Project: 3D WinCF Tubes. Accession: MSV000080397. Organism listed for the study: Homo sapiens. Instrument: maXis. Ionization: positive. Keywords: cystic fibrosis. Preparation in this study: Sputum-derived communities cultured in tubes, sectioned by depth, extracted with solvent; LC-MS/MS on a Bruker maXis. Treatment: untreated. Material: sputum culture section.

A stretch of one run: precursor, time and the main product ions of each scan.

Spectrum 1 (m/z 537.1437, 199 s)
mz: [136.0590, 166.0856, 177.0168, 195.0305, 205.0143, 206.0165, 213.1186, 223.0249, 224.0302, 241.0376, 259.0472, 279.0461, 325.0704, 327.0768, 371.0801, 372.0811, 373.0786, 389.0901]
I: [39, 76, 84, 50, 936, 47, 51, 1000, 83, 754, 147, 64, 94, 65, 763, 103, 64, 126]

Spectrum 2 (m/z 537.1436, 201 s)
mz: [129.0997, 149.0128, 155.0780, 166.0822, 177.0201, 195.0257, 205.0134, 223.0261, 224.0294, 241.0353, 243.0400, 259.0482, 288.0494, 325.0687, 340.0648, 371.0783, 372.0824, 389.0888]
I: [71, 55, 51, 71, 72, 103, 537, 1000, 151, 751, 53, 198, 54, 102, 51, 381, 147, 63]

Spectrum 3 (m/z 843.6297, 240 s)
mz: [132.0951, 136.0706, 182.0776, 229.1519, 230.1200, 321.1665, 337.3286, 437.0149, 520.7568, 578.4971, 642.2763, 657.2595, 690.2018, 758.0923, 817.3265, 838.8286, 842.0788, 843.6227]
I: [94, 102, 111, 97, 100, 106, 108, 100, 114, 109, 89, 94, 100, 142, 102, 109, 94, 1000]

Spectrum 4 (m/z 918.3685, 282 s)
mz: [134.9964, 168.0401, 204.0864, 225.0009, 256.8192, 286.1089, 303.1681, 304.1172, 319.0146, 353.3371, 401.2181, 444.1995, 566.1982, 607.2840, 619.3005, 854.1244, 879.9130, 918.3752]
I: [923, 815, 969, 984, 846, 1000, 754, 846, 723, 785, 785, 738, 800, 692, 861, 738, 892, 800]

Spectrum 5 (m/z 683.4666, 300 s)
mz: [86.0896, 146.0897, 159.0066, 163.0781, 197.0653, 223.1205, 270.1153, 313.2607, 351.2209, 353.2294, 353.2803, 354.2257, 371.2162, 375.2153, 383.0179, 397.1197, 509.1498, 531.2970]
I: [143, 125, 128, 125, 128, 143, 139, 119, 139, 1000, 136, 221, 117, 212, 128, 136, 134, 132]

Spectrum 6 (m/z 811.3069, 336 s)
mz: [184.0684, 195.0141, 287.3548, 341.0298, 359.8994, 377.2280, 400.2278, 409.1530, 410.2316, 425.1362, 426.1406, 427.1374, 428.1363, 549.9931, 565.2155, 618.1047, 712.0819, 721.3524]
I: [90, 84, 84, 98, 96, 82, 79, 99, 104, 1000, 215, 203, 188, 82, 82, 82, 96, 84]

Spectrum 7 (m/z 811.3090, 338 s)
mz: [116.0709, 176.0683, 184.0736, 187.0982, 188.1820, 218.9210, 310.2388, 409.1674, 425.1358, 425.2016, 426.1422, 426.2063, 426.5232, 426.8079, 427.1365, 428.1425, 509.7737, 567.0883]
I: [32, 37, 39, 30, 30, 34, 31, 46, 1000, 43, 291, 37, 33, 35, 178, 32, 32, 32]

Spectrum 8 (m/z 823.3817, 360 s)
mz: [103.0486, 140.9058, 184.0680, 207.0451, 324.8931, 342.9782, 409.1738, 437.1927, 438.1953, 439.1992, 441.9740, 489.0910, 532.2692, 547.3112, 641.1180, 666.0798, 687.6347, 730.1080]
I: [100, 112, 100, 98, 86, 88, 185, 1000, 295, 211, 98, 105, 83, 86, 90, 98, 105, 93]

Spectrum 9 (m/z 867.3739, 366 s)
mz: [437.1951, 453.1679, 453.2393, 454.1723, 455.1678]
I: [68, 1000, 24, 233, 141]

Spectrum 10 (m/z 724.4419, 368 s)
mz: [176.0606, 184.0681, 229.1472, 258.0987, 277.2188, 292.2516, 313.3135, 363.2410, 437.1944, 438.1933, 438.2710, 439.1919, 465.0995, 498.8641, 546.3400, 566.0952, 587.1884, 606.2275]
I: [104, 87, 91, 99, 111, 100, 155, 85, 1000, 450, 96, 196, 82, 99, 82, 91, 85, 85]

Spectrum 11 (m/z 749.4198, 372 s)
mz: [119.0820, 153.1259, 173.1210, 184.0692, 195.1609, 222.1503, 297.2438, 335.2168, 336.2115, 433.0296, 437.1902, 438.1931, 438.2267, 439.1927, 507.1060, 556.1489, 731.1437, 734.9811]
I: [123, 125, 147, 147, 116, 134, 129, 279, 127, 127, 1000, 335, 123, 228, 121, 125, 114, 138]

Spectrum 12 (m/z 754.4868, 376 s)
mz: [86.0877, 119.9972, 136.0703, 176.0630, 182.1767, 184.0678, 191.1193, 231.0646, 300.8777, 339.1306, 340.2113, 357.2115, 437.1922, 438.1950, 439.2025, 507.2139, 524.1000, 711.0526]
I: [100, 93, 101, 92, 101, 93, 106, 110, 98, 90, 90, 112, 1000, 372, 110, 86, 107, 90]

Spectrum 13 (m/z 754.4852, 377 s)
mz: [125.0891, 189.1264, 194.8583, 208.1388, 252.2426, 288.1264, 337.1891, 337.2249, 387.2501, 396.2086, 425.2508, 437.1918, 438.1923, 450.8603, 489.1324, 528.1349, 568.1246, 631.1147]
I: [110, 94, 98, 106, 99, 110, 94, 101, 118, 108, 105, 1000, 248, 108, 94, 96, 106, 98]

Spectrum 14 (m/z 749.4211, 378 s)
mz: [134.0025, 143.0681, 184.0718, 246.1796, 248.1391, 251.1480, 256.2202, 299.2690, 311.1385, 335.2175, 336.2213, 337.2343, 339.2799, 360.1699, 437.1944, 438.2025, 468.2584, 531.0255]
I: [127, 123, 171, 115, 119, 119, 133, 115, 127, 221, 165, 125, 125, 115, 1000, 256, 119, 147]

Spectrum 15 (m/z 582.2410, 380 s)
mz: [110.0657, 119.0820, 136.0539, 158.0153, 166.1257, 168.0400, 191.8206, 242.7733, 251.1640, 259.1018, 279.1543, 281.6875, 303.1240, 307.0882, 437.1911, 437.2471, 438.1975, 544.1430]
I: [119, 100, 108, 120, 107, 101, 107, 107, 96, 101, 112, 113, 113, 96, 1000, 120, 124, 96]

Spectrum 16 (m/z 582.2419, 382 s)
mz: [110.0512, 135.0818, 137.0412, 142.0287, 151.0788, 166.0948, 167.0341, 168.0316, 168.0814, 260.0917, 269.0577, 301.9441, 364.1957, 424.0427, 437.1921, 438.1974, 455.0278, 491.1236]
I: [129, 149, 131, 110, 151, 143, 131, 118, 137, 137, 127, 120, 120, 147, 1000, 475, 143, 114]

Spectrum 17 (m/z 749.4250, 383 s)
mz: [135.0773, 185.0753, 227.0993, 277.1689, 282.9272, 289.8368, 333.2009, 335.2189, 335.3072, 338.2052, 338.2412, 339.2662, 383.3410, 395.1693, 437.1940, 438.1954, 440.2037, 453.1517]
I: [132, 125, 110, 114, 114, 107, 114, 555, 119, 118, 134, 143, 114, 110, 1000, 515, 145, 119]

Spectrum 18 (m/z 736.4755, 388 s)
mz: [91.0850, 184.0671, 228.2356, 231.1734, 243.1236, 278.0098, 302.8601, 322.2703, 355.1967, 356.1564, 377.2121, 437.0767, 437.1916, 438.1990, 439.2007, 447.2169, 470.0590, 475.2061]
I: [49, 41, 47, 43, 41, 39, 38, 119, 40, 40, 41, 47, 1000, 283, 111, 45, 40, 43]

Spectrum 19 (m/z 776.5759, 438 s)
mz: [104.1006, 124.9981, 133.0803, 142.9377, 177.1065, 184.0703, 185.0684, 213.0809, 337.2772, 339.2911, 342.3193, 464.3168, 487.2724, 519.1707, 591.3404, 671.1528, 718.4453, 772.6265]
I: [84, 79, 123, 75, 80, 1000, 73, 78, 75, 83, 76, 87, 79, 71, 103, 81, 75, 89]

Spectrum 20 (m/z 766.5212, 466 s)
mz: [184.0690, 239.2323, 241.1903, 271.1746, 277.2124, 313.3202, 321.2389, 467.3846, 505.3723, 507.4035, 508.4072, 571.4724, 572.4948, 589.4837, 590.4849, 607.4920, 608.4908, 630.4093]
I: [365, 199, 260, 97, 159, 99, 135, 113, 102, 1000, 251, 169, 114, 231, 96, 291, 250, 127]

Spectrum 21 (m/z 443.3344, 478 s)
mz: [84.9295, 107.0788, 111.0524, 154.9393, 164.0161, 165.0922, 171.0192, 184.0691, 190.1147, 213.1619, 231.2126, 247.1165, 256.2206, 271.1027, 323.1893, 364.3018, 368.3286, 443.3323]
I: [105, 132, 109, 152, 119, 123, 115, 273, 130, 111, 130, 117, 111, 132, 136, 113, 113, 1000]

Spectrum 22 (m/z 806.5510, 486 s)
mz: [86.0895, 89.0549, 95.0528, 124.9934, 168.9563, 169.0931, 174.9173, 184.0702, 185.0716, 186.0743, 271.0928, 349.1978, 462.8890, 580.3382, 750.5739, 790.5670, 803.6618, 806.5501]
I: [41, 37, 36, 65, 35, 35, 48, 1000, 132, 62, 36, 37, 37, 41, 55, 42, 57, 201]

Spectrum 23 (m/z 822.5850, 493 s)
mz: [91.9618, 163.1035, 184.0694, 185.0732, 186.0777, 204.0854, 221.1206, 252.2776, 296.2989, 331.1970, 476.2857, 479.7931, 531.2234, 634.5836, 766.6133, 767.6446, 810.5143, 820.5836]
I: [122, 89, 1000, 113, 166, 114, 88, 94, 94, 103, 105, 88, 86, 107, 114, 86, 105, 114]

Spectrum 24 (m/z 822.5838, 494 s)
mz: [123.1117, 124.9960, 164.9291, 184.0708, 186.0791, 204.0888, 233.2152, 244.1664, 252.2684, 252.7327, 293.2276, 313.2715, 379.2731, 381.1453, 509.2175, 522.5046, 820.4860, 822.5894]
I: [112, 98, 93, 1000, 247, 93, 106, 93, 99, 91, 93, 94, 106, 99, 96, 104, 96, 94]

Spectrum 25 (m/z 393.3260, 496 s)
mz: [75.9726, 82.0594, 120.0733, 122.0636, 124.9947, 132.0825, 140.0644, 158.0953, 182.0781, 184.0736, 195.0934, 196.0924, 202.1089, 277.1387, 296.1448, 331.3126, 381.1059, 393.3253]
I: [134, 165, 123, 138, 198, 115, 123, 123, 167, 198, 142, 119, 123, 128, 119, 134, 117, 1000]

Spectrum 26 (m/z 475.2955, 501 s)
mz: [86.0913, 108.0746, 140.0642, 153.0003, 160.9543, 171.0164, 184.0714, 189.0282, 219.0676, 251.0450, 252.0461, 253.1936, 307.1058, 308.1097, 310.2731, 363.1712, 365.1746, 391.2856]
I: [158, 174, 154, 143, 147, 167, 425, 292, 151, 1000, 245, 174, 739, 312, 154, 998, 216, 163]

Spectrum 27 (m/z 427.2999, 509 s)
mz: [85.0325, 91.9160, 111.0491, 113.0320, 120.0791, 124.9956, 143.0279, 159.0182, 160.0231, 161.0157, 166.0823, 169.0467, 171.0193, 191.1742, 264.2599, 277.2646, 337.2003, 388.2447]
I: [129, 103, 204, 176, 114, 116, 120, 1000, 105, 110, 131, 105, 125, 107, 110, 101, 110, 110]

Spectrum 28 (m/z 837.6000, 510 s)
mz: [124.9941, 175.1147, 184.0703, 185.0729, 279.0848, 654.6165, 655.4969, 656.4918, 776.5781, 778.4877, 779.4896, 780.4810, 798.5555, 800.5713, 818.6119, 819.6072, 834.5716, 837.6001]
I: [50, 37, 1000, 150, 49, 39, 39, 35, 33, 31, 39, 64, 42, 66, 45, 38, 36, 94]

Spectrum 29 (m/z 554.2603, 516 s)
mz: [89.0530, 119.0779, 120.0808, 184.0761, 214.0511, 215.0323, 265.0879, 308.3228, 334.1520, 343.2208, 362.3128, 418.8804, 419.1792, 420.1747, 458.6904, 508.3516, 552.1157, 554.2607]
I: [73, 75, 79, 70, 86, 70, 74, 74, 70, 74, 66, 98, 238, 136, 68, 66, 71, 1000]

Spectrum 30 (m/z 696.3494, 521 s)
mz: [109.1105, 184.0692, 291.2121, 310.3121, 316.1805, 350.2015, 364.1615, 393.0817, 481.6759, 525.1833, 581.2479, 582.2448, 637.3068, 638.3085, 639.3416, 659.2880, 659.3733, 660.2979]
I: [45, 92, 41, 41, 40, 45, 38, 69, 41, 54, 189, 77, 295, 123, 46, 1000, 38, 91]

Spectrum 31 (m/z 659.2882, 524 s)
mz: [149.1037, 184.0691, 203.0343, 226.2253, 254.9940, 311.1813, 341.2939, 395.0807, 413.3576, 426.2850, 499.3830, 515.3992, 526.1931, 582.2463, 583.2499, 584.2433, 639.3060, 659.2880]
I: [71, 198, 79, 76, 78, 71, 74, 71, 73, 76, 77, 88, 86, 151, 111, 89, 131, 1000]

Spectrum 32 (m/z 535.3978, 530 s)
mz: [102.0658, 120.0753, 133.0768, 150.1026, 151.0931, 155.0974, 168.0372, 177.0901, 177.1076, 184.0731, 216.0562, 226.0213, 250.1722, 282.2779, 323.3316, 366.3650, 397.3668, 533.3438]
I: [196, 122, 202, 128, 246, 141, 139, 170, 191, 126, 117, 126, 141, 204, 113, 230, 1000, 120]

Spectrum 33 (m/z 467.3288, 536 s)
mz: [86.0895, 98.0564, 123.1115, 124.0675, 125.0683, 126.0604, 183.0577, 199.0527, 200.0542, 201.0477, 239.1467, 241.1994, 247.1165, 315.1491, 351.2252, 362.3466, 407.3091, 408.2002]
I: [134, 185, 163, 132, 147, 138, 248, 1000, 250, 225, 217, 163, 134, 132, 136, 138, 138, 145]

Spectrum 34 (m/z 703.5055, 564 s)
mz: [99.1134, 111.1187, 124.0820, 133.0797, 155.0996, 184.0702, 188.0978, 199.1207, 221.1342, 243.1475, 432.4435, 547.4758, 561.4885, 562.4967, 563.4587, 563.4971, 606.5442, 701.4830]
I: [121, 115, 144, 205, 125, 1000, 121, 123, 112, 115, 144, 170, 183, 197, 260, 123, 147, 125]

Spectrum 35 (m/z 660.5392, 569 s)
mz: [89.0526, 97.0989, 109.0961, 133.0825, 151.1473, 166.0849, 177.1094, 184.0702, 231.0677, 268.2593, 269.1660, 295.2241, 313.2755, 314.2753, 507.4037, 520.5124, 523.4719, 590.4809]
I: [151, 134, 173, 215, 135, 123, 166, 163, 128, 263, 164, 158, 202, 171, 231, 131, 1000, 155]

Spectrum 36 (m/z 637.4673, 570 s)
mz: [85.0963, 101.0682, 115.0684, 129.1345, 133.0804, 135.0910, 144.0736, 166.0975, 177.1097, 184.0700, 265.1599, 283.2545, 309.2010, 341.3496, 385.3612, 392.1909, 493.3412, 629.4479]
I: [173, 206, 206, 218, 462, 173, 183, 178, 404, 1000, 198, 180, 206, 193, 231, 173, 338, 195]

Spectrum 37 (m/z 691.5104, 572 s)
mz: [95.0780, 111.1110, 149.0939, 184.0721, 239.2244, 264.2759, 333.2076, 353.2244, 375.2993, 408.1118, 469.2833, 547.4775, 548.4948, 549.4865, 687.4688, 687.5106, 689.4930, 691.5113]
I: [94, 98, 68, 319, 66, 67, 73, 89, 76, 68, 74, 97, 78, 138, 69, 71, 356, 1000]

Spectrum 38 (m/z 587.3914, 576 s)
mz: [123.1092, 135.0748, 182.0744, 201.1237, 237.1565, 249.1096, 250.1096, 256.2553, 273.1487, 335.1006, 384.3295, 401.3492, 463.3121, 466.2735, 496.0826, 497.2477, 549.0090, 587.3914]
I: [153, 132, 134, 139, 134, 521, 149, 144, 130, 134, 139, 161, 175, 163, 156, 141, 134, 1000]

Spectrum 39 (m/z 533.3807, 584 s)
mz: [143.0826, 156.1145, 163.1745, 173.1132, 195.0960, 229.1448, 243.1608, 251.1215, 251.1563, 279.1545, 282.3040, 339.2926, 371.3971, 444.3084, 488.4531, 531.4181, 531.4362, 533.3824]
I: [43, 60, 56, 46, 172, 43, 47, 69, 43, 57, 46, 87, 45, 47, 44, 49, 78, 1000]

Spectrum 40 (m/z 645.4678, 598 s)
mz: [89.0155, 95.0800, 127.1072, 137.1320, 169.1604, 171.1155, 217.1889, 243.0771, 259.2001, 313.2734, 329.2679, 333.9594, 365.1962, 483.4226, 494.6055, 507.3257, 643.4486, 645.4753]
I: [77, 74, 69, 76, 68, 71, 67, 78, 69, 72, 77, 70, 75, 74, 75, 77, 92, 1000]

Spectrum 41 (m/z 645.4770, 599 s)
mz: [79.0442, 93.0785, 121.1038, 123.1094, 126.1051, 211.1343, 237.1599, 264.2645, 285.1918, 289.0959, 314.3206, 333.2053, 351.2404, 358.0046, 631.5049, 642.5225, 643.4691, 645.4806]
I: [86, 86, 86, 87, 109, 93, 94, 90, 109, 91, 97, 147, 134, 87, 90, 91, 111, 1000]

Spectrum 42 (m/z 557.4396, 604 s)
mz: [84.0816, 109.0919, 127.9829, 132.0950, 154.0795, 176.0604, 239.1386, 264.2730, 280.2651, 331.2623, 342.1391, 402.3420, 479.4495, 518.4183, 519.3783, 537.5146, 555.4005, 557.4377]
I: [94, 77, 76, 79, 79, 125, 76, 105, 100, 80, 74, 116, 105, 102, 80, 82, 114, 1000]

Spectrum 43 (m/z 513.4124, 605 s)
mz: [95.0453, 125.1228, 137.0602, 142.0693, 142.9325, 150.9643, 184.0681, 184.8997, 216.1857, 257.2564, 258.2138, 292.1090, 397.3680, 402.3626, 465.2068, 481.2582, 511.3842, 513.4117]
I: [59, 74, 62, 73, 69, 59, 59, 69, 68, 62, 61, 65, 66, 64, 60, 61, 61, 1000]

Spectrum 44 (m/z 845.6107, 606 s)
mz: [87.0346, 184.0692, 185.0733, 207.9953, 233.0757, 252.0909, 279.0841, 297.0960, 298.0994, 299.1419, 313.2777, 341.3043, 659.5822, 661.6107, 787.6001, 841.5728, 843.5910, 845.6093]
I: [76, 677, 97, 76, 105, 84, 158, 303, 105, 100, 74, 71, 74, 89, 86, 126, 120, 1000]

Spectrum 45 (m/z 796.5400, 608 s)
mz: [146.9763, 184.0696, 366.2949, 479.3787, 507.3571, 542.4953, 544.4794, 611.4488, 613.4737, 614.4858, 666.4716, 667.4899, 725.5505, 726.5542, 735.4936, 737.4708, 739.4642, 796.5306]
I: [189, 1000, 167, 205, 200, 205, 164, 252, 304, 324, 182, 180, 457, 281, 176, 288, 191, 475]

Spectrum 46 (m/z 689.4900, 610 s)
mz: [139.1107, 164.0056, 166.0487, 171.0970, 184.0721, 227.1214, 237.1043, 247.8386, 271.2005, 300.2775, 435.2396, 495.3943, 545.4468, 547.3468, 549.4876, 686.4582, 687.4851, 689.4995]
I: [288, 246, 324, 406, 456, 420, 249, 231, 238, 317, 249, 238, 263, 238, 413, 644, 1000, 658]

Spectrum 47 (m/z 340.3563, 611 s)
mz: [88.0686, 114.0855, 132.0425, 144.1381, 148.0933, 184.1731, 198.2252, 214.0949, 216.1124, 223.0820, 228.2361, 264.2538, 283.1613, 297.1415, 298.3102, 338.2820, 338.3625, 340.3556]
I: [426, 112, 143, 91, 125, 116, 119, 104, 123, 133, 152, 129, 150, 98, 110, 116, 108, 1000]

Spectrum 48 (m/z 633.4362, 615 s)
mz: [95.0782, 109.0985, 111.0840, 133.0822, 166.1031, 184.0681, 186.1371, 283.2050, 293.2160, 304.2912, 339.3105, 359.2927, 377.1970, 461.3211, 475.3690, 489.3517, 543.5650, 633.4354]
I: [117, 113, 164, 113, 111, 185, 121, 123, 111, 113, 123, 119, 128, 117, 151, 138, 125, 1000]

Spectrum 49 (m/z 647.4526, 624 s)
mz: [99.1092, 109.0966, 184.0715, 264.2696, 335.2201, 381.2651, 391.2083, 391.2561, 392.2102, 392.2484, 467.3690, 475.3387, 476.3531, 489.3565, 490.3522, 507.4439, 644.4468, 645.4693]
I: [245, 415, 556, 255, 902, 235, 785, 265, 278, 311, 327, 441, 327, 1000, 428, 415, 294, 536]

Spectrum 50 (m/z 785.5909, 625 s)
mz: [87.0376, 125.1292, 155.1274, 184.0699, 201.1154, 253.0629, 319.2232, 387.2034, 447.0235, 467.3685, 504.2766, 530.3552, 542.4930, 666.4868, 704.4630, 725.5586, 726.5474, 785.5855]
I: [250, 80, 99, 740, 79, 153, 93, 84, 85, 95, 85, 91, 78, 158, 79, 126, 127, 1000]

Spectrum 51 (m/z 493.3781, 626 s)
mz: [111.0838, 162.0490, 232.1657, 238.0207, 240.2617, 253.0371, 308.0959, 365.1611, 405.3250, 406.3301, 433.3187, 434.3227, 435.3293, 451.3331, 452.3372, 453.3412, 454.3372, 493.3845]
I: [73, 60, 71, 60, 64, 128, 77, 88, 812, 467, 1000, 265, 86, 376, 123, 86, 97, 156]

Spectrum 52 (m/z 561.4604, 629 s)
mz: [61.0187, 95.0799, 136.1189, 137.1296, 187.9228, 190.0188, 282.2769, 309.3300, 310.3040, 406.3253, 516.4191, 519.4016, 520.4131, 559.3688, 559.3971, 559.5167, 559.6069, 561.4587]
I: [121, 138, 121, 99, 97, 111, 272, 97, 204, 124, 165, 322, 249, 152, 272, 1000, 167, 532]

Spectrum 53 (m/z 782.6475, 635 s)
mz: [127.1207, 135.1143, 159.1470, 179.1334, 184.0700, 191.0699, 195.1167, 209.0793, 213.0083, 253.0688, 261.1702, 291.2157, 357.1440, 467.3699, 507.3656, 725.5561, 726.5562, 727.5531]
I: [237, 293, 219, 207, 816, 213, 246, 275, 210, 1000, 201, 207, 210, 287, 328, 228, 222, 278]

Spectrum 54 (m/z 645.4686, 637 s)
mz: [125.0979, 127.0711, 135.1094, 149.1301, 188.0425, 266.3155, 269.2040, 293.2098, 313.2715, 333.1999, 336.2514, 391.2411, 467.3756, 479.3614, 509.4090, 585.3911, 587.5441, 645.4664]
I: [61, 74, 62, 62, 73, 60, 60, 98, 94, 145, 61, 61, 83, 63, 79, 61, 125, 1000]

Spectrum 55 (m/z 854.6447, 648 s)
mz: [99.0754, 151.0687, 181.0517, 203.1328, 233.2266, 248.0137, 253.0665, 339.1077, 348.1415, 469.3470, 725.5555, 726.5523, 738.5534, 793.5450, 794.5555, 851.5240, 853.0093, 854.6404]
I: [124, 132, 119, 109, 122, 128, 275, 117, 179, 119, 139, 132, 162, 126, 107, 128, 121, 1000]

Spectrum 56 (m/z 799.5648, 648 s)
mz: [52.0576, 86.0893, 109.0958, 133.0812, 163.1056, 184.0711, 185.0707, 187.1493, 284.0106, 577.4053, 614.4883, 615.4921, 737.4650, 739.5110, 755.5762, 796.5316, 797.5592, 799.5690]
I: [140, 267, 174, 140, 141, 1000, 248, 180, 167, 141, 172, 163, 153, 159, 147, 207, 211, 207]

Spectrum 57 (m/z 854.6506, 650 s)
mz: [86.0895, 190.1037, 253.0756, 271.0743, 348.1431, 486.4735, 504.3300, 538.3992, 539.1421, 568.3095, 726.5509, 738.5450, 782.5367, 794.6094, 798.5830, 851.5457, 852.5579, 854.6436]
I: [147, 137, 232, 135, 196, 149, 139, 145, 135, 129, 139, 175, 131, 252, 196, 131, 143, 1000]

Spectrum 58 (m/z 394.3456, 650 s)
mz: [144.1283, 149.0235, 149.0672, 169.0711, 169.0905, 170.0820, 176.0576, 182.0954, 184.0730, 208.0987, 210.0907, 234.1082, 244.1163, 268.2951, 313.1830, 337.2184, 392.3311, 394.3458]
I: [112, 137, 99, 93, 218, 89, 97, 129, 131, 97, 91, 201, 106, 104, 110, 93, 135, 1000]

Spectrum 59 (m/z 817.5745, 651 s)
mz: [158.9664, 184.0691, 185.0732, 196.9760, 213.1098, 226.9591, 239.2339, 254.0457, 293.2035, 319.2349, 324.1158, 348.7969, 397.3098, 441.3595, 455.1382, 759.5757, 800.5735, 817.5793]
I: [143, 1000, 184, 109, 127, 115, 139, 115, 123, 121, 131, 117, 111, 146, 135, 376, 151, 489]

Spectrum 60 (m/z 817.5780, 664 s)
mz: [149.0406, 184.0694, 225.0696, 233.0269, 252.1135, 295.0752, 313.2727, 391.2745, 517.3053, 604.8813, 627.4548, 642.5124, 759.5748, 760.5832, 813.5867, 815.5685, 815.6313, 817.5805]
I: [150, 1000, 139, 143, 129, 129, 139, 162, 141, 132, 150, 159, 252, 173, 173, 522, 291, 441]
